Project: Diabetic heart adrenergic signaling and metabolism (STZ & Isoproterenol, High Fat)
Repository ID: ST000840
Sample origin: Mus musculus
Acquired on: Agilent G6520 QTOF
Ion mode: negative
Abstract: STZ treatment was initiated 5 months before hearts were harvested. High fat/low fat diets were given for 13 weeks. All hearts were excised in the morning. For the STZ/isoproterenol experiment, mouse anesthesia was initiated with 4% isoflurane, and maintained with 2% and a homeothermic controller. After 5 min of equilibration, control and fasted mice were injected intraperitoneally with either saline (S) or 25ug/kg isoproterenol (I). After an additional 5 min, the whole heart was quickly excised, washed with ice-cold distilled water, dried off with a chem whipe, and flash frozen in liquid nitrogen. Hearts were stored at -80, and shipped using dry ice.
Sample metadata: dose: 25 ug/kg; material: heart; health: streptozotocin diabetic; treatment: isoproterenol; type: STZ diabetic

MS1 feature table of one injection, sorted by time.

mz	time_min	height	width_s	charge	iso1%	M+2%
780.521	6.00	2.1e3	52	-	-	-
808.314	6.00	8.9e2	16	-	-	-
696.443	6.00	8.4e2	31	-	-	-
744.509	6.01	1.8e3	21	-	-	-
465.141	6.01	1.8e3	46	-	-	-
254.063	6.01	1.4e3	34	-	-	-
256.075	6.01	9.2e2	8	-	-	-
171.126	6.01	8.5e2	9	-	-	-
198.060	6.03	2.5e3	55	-	-	-
101.017	6.03	1.9e3	35	-	-	-
176.035	6.03	1.3e3	14	-	-	-
311.207	6.05	3.5e3	29	1	27	-
269.231	6.08	1.0e3	33	-	-	-
729.455	6.08	9.2e2	35	-	-	-
349.109	6.08	8.7e2	16	-	-	-
269.226	6.10	9.3e2	9	-	-	-
256.077	6.10	8.6e2	10	-	-	-
695.440	6.11	1.4e3	40	-	-	-
538.169	6.11	1.2e3	56	-	-	-
120.030	6.11	1.0e3	28	-	-	-
847.575	6.11	9.1e2	19	-	-	-
920.595	6.11	8.7e2	21	-	-	-
160.088	6.13	1.5e3	52	-	-	-
271.087	6.13	1.3e3	107	-	-	-
882.553	6.13	1.2e3	27	1	54	-
201.025	6.13	8.7e2	32	-	-	-
600.215	6.13	8.5e2	12	-	-	-
812.508	6.15	3.2e3	59	-	-	-
825.513	6.16	4.1e3	58	-	-	-
283.098	6.16	1.6e3	8	-	-	-
262.117	6.16	9.8e2	31	-	-	-
159.092	6.20	2.5e3	19	-	-	-
887.588	6.20	2.0e3	54	-	-	-
813.512	6.20	1.8e3	53	-	-	-
305.232	6.20	9.9e2	22	-	-	-
558.442	6.20	8.5e2	42	-	-	-
937.604	6.20	8.5e2	25	-	-	-
869.555	6.21	4.7e3	38	1	45	-
249.132	6.21	3.4e3	43	-	-	-
874.563	6.21	2.6e3	41	1	58	-
895.579	6.21	1.3e3	60	-	-	-
781.526	6.21	1.0e3	30	-	-	-
700.499	6.21	1.0e3	15	-	-	-
171.122	6.21	9.5e2	6	-	-	-
937.611	6.21	9.0e2	12	-	-	-
222.088	6.21	8.7e2	6	-	-	-
241.201	6.21	8.6e2	9	-	-	-
829.522	6.21	8.5e2	16	-	-	-
286.087	6.21	8.2e2	41	-	-	-
110.968	6.25	2.2e3	15	-	-	-
735.437	6.25	1.0e3	21	-	-	-
221.108	6.25	9.4e2	19	-	-	-
721.454	6.26	2.2e3	49	1	67	-
221.061	6.26	1.0e3	14	-	-	-
882.537	6.26	9.6e2	22	-	-	-
359.102	6.26	9.0e2	53	-	-	-
877.567	6.28	1.9e3	45	-	-	-
172.948	6.28	1.3e3	44	-	-	-
871.579	6.28	1.3e3	31	-	-	-
185.108	6.28	1.2e3	25	-	-	-
731.462	6.28	8.7e2	50	-	-	-
753.473	6.30	8.6e2	9	-	-	-
769.482	6.31	2.1e3	34	-	-	-
744.500	6.31	1.5e3	18	-	-	-
247.029	6.31	9.7e2	17	-	-	-
242.068	6.33	2.3e3	25	-	-	-
764.496	6.33	9.9e2	18	-	-	-
127.007	6.35	9.2e2	12	-	-	-
789.501	6.36	2.3e3	73	-	-	-
796.501	6.36	1.7e3	62	-	-	-
888.590	6.36	1.2e3	30	-	-	-
243.033	6.40	2.6e3	20	-	-	-
822.535	6.40	1.3e3	96	-	-	-
723.468	6.40	1.1e3	79	-	-	-
171.124	6.40	9.5e2	5	-	-	-
222.085	6.40	9.4e2	16	-	-	-
726.494	6.41	1.1e3	8	-	-	-
697.451	6.43	3.6e3	59	1	64	29
305.231	6.43	1.0e3	35	-	-	-
846.567	6.44	2.8e3	57	-	-	-
211.071	6.44	2.0e3	32	-	-	-
221.057	6.44	1.4e3	26	-	-	-
730.457	6.44	1.1e3	29	-	-	-
858.546	6.44	1.1e3	42	1	60	-
878.558	6.48	3.8e3	46	-	-	-
343.107	6.48	1.6e3	58	-	-	-
309.203	6.48	8.7e2	19	-	-	-
991.917	6.48	8.7e2	144	-	-	-
847.579	6.49	1.2e3	21	-	-	-
756.519	6.51	2.8e3	53	-	-	-
876.555	6.51	1.9e3	47	-	-	-
671.439	6.51	1.6e3	45	1	51	-
744.496	6.51	1.3e3	30	-	-	-
256.078	6.51	9.5e2	9	-	-	-
753.479	6.51	8.7e2	6	-	-	-
814.514	6.53	1.2e3	52	-	-	-
208.057	6.54	1.2e3	53	-	-	-
368.344	6.54	1.1e3	53	-	-	-
881.541	6.54	1.1e3	21	-	-	-
137.015	6.56	3.8e3	15	-	-	-
